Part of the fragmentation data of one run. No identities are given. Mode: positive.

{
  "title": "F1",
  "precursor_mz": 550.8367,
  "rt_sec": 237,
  "peakList": [[549.1893,10],[542.3175,20],[537.2845,11],[531.3150,14],[525.2877,21],[493.2632,11],[481.2628,16],[449.2299,19],[437.2344,19],[393.2062,20],[349.1799,18],[221.1387,10],[188.1023,9],[177.1125,33],[175.0965,9],[166.0914,9],[145.0842,14],[144.0751,19],[133.0850,87],[101.0603,23],[89.0590,100],[87.0428,10]]
}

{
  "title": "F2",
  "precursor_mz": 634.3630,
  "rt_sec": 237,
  "peakList": [[632.3428,22],[631.8361,39],[631.3351,77],[623.6862,19],[623.3440,35],[575.3324,22],[555.3107,17],[493.2661,18],[481.2541,20],[437.2406,32],[314.1747,17],[283.1807,19],[221.1366,37],[219.1211,24],[216.1258,21],[177.1114,41],[173.0759,21],[172.0957,29],[133.0850,100],[89.0592,57]]
}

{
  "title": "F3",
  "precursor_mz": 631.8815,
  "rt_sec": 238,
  "peakList": [[630.3268,30],[623.3718,18],[327.2059,14],[283.1783,14],[189.1091,13],[177.1088,16],[173.0794,17],[133.0843,100],[89.0590,22]]
}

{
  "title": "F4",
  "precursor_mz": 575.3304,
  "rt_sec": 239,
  "peakList": [[573.8146,9],[573.3117,22],[572.8115,62],[572.3022,100],[569.3195,16],[537.2805,16],[525.2883,17],[494.2723,9],[493.2826,12],[481.2588,21],[437.2409,25],[405.2158,12],[393.2097,25],[305.1561,15],[263.1387,12],[261.1325,11],[177.1092,13],[166.0878,9],[133.0849,49],[101.0583,11],[90.0602,9],[89.0591,36]]
}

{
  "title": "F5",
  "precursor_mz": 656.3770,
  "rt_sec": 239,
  "peakList": [[654.3494,56],[653.8461,48],[653.3462,100],[653.2162,24],[652.8488,37],[572.2676,20],[525.2845,36],[523.2729,23],[476.6667,21],[393.2048,30],[287.1441,22],[267.9456,20],[217.1012,29],[213.1208,29],[177.1115,36],[133.0861,61],[89.0571,43]]
}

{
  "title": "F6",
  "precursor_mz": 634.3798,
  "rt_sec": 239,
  "peakList": [[631.3363,19],[623.3529,19],[449.2166,13],[371.2329,18],[349.1831,14],[307.1533,12],[287.1497,11],[283.1764,29],[239.1586,14],[233.1364,11],[214.1328,19],[195.1210,19],[177.1132,87],[175.0965,26],[145.0856,13],[139.0785,15],[134.0895,12],[133.0853,100],[101.0586,12],[99.0440,12],[89.0591,63],[87.0428,18]]
}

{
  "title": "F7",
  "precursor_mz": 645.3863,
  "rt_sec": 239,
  "peakList": [[643.3391,8],[642.3359,9],[575.3090,12],[481.2728,16],[393.2064,9],[349.1837,9],[261.1260,13],[233.1417,10],[221.1342,11],[217.1014,14],[213.1247,9],[177.1110,32],[145.0858,9],[133.0843,100],[89.0612,20],[87.0431,9]]
}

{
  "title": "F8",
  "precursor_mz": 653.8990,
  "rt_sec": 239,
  "peakList": [[652.3433,28],[645.3656,23],[644.3622,16],[489.5257,16],[481.2614,20],[305.1528,19],[230.1160,17],[221.1360,17],[213.1199,23],[177.1127,56],[133.0853,100],[90.0638,26],[89.0595,26]]
}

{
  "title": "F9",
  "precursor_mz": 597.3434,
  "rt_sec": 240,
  "peakList": [[595.8210,20],[595.3213,52],[595.2099,13],[594.8229,92],[594.3200,100],[586.3237,17],[569.3069,14],[538.2834,13],[481.2630,19],[449.2282,14],[437.2327,51],[393.2032,29],[349.1815,24],[302.1519,16],[193.0974,14],[144.0718,13],[133.0852,40],[89.0595,30]]
}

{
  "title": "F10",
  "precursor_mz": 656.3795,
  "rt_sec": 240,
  "peakList": [[654.8554,9],[653.8435,24],[653.3505,23],[645.3730,11],[597.3286,12],[551.1908,8],[419.2258,9],[371.2244,10],[347.0764,16],[305.1566,11],[283.1802,14],[265.1628,9],[239.1533,15],[221.1358,12],[195.1281,12],[177.1111,32],[171.0940,9],[155.0678,8],[134.0894,9],[133.0850,100],[101.0581,9],[89.0597,58]]
}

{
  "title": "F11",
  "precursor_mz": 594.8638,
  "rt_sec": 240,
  "peakList": [[586.3318,25],[569.3182,25],[448.9834,17],[395.1740,21],[393.2190,23],[302.1454,17],[261.1294,16],[221.1376,18],[192.1238,17],[177.1107,36],[166.0885,44],[144.0763,39],[134.0866,25],[133.0844,89],[89.0593,100]]
}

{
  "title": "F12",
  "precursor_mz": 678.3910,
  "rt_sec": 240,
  "peakList": [[675.8779,55],[675.3596,97],[674.8915,37],[667.8853,45],[649.4769,30],[637.6530,33],[600.3231,30],[493.2516,36],[437.2339,35],[405.2238,38],[349.1782,65],[331.1781,34],[300.1619,32],[133.0842,44],[103.1221,31],[89.0593,100]]
}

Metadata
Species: Homo sapiens
Instrument: maXis
Material: feces
Clinical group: Crohn's disease
Dataset: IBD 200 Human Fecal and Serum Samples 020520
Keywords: human, fecal, IBD
MassIVE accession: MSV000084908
